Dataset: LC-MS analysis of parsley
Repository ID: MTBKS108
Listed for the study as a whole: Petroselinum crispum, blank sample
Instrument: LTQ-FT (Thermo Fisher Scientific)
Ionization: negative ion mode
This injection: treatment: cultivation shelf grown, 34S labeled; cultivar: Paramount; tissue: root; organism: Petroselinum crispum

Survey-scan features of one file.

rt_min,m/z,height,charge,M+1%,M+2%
39.33,721.234,2.6e4,1,33,-
39.33,379.197,1.6e4,-,-,-
39.33,629.209,1.4e4,1,33,-
39.37,505.193,4.6e4,1,23,-
39.41,1391.450,1.7e4,1,63,29
39.45,751.230,2.7e4,1,32,-
39.45,529.130,1.2e4,-,-,-
39.48,501.162,4.5e4,1,23,-
39.48,787.267,4.2e4,1,41,-
39.52,665.136,7.5e4,1,28,6
39.52,1203.417,4.9e4,1,56,27
39.52,807.221,2.0e4,1,33,-
39.52,553.172,1.6e4,-,-,-
39.55,781.241,3.4e4,1,42,-
39.55,301.055,1.8e4,-,-,-
39.55,551.141,1.5e4,1,24,18
39.55,600.240,1.4e4,-,-,-
39.58,467.120,4.2e4,-,-,-
39.58,975.316,2.7e4,1,48,-
39.58,779.277,2.3e4,1,36,-
39.58,579.193,1.2e4,-,-,-
39.61,447.151,2.3e4,-,-,-
39.61,1049.280,1.3e4,-,-,-
39.65,809.251,3.4e4,1,44,-
39.65,463.219,2.0e4,1,22,-
39.65,427.182,1.7e4,-,-,-
39.65,1085.338,1.6e4,1,55,-
39.65,525.220,1.6e4,1,23,-
39.65,883.215,1.5e4,1,44,-
39.65,529.157,1.4e4,-,-,-
39.65,561.183,1.4e4,1,22,-
39.69,575.141,4.7e4,-,-,-
39.69,1011.374,2.0e4,1,51,-
39.72,1061.390,5.3e4,1,51,22
39.72,636.230,4.9e4,1,27,6
39.72,570.183,3.9e4,1,26,-
39.72,499.146,3.9e4,1,34,-
39.72,601.142,3.6e4,1,30,-
39.72,644.147,3.2e4,1,33,-
39.72,1089.348,3.2e4,1,39,17
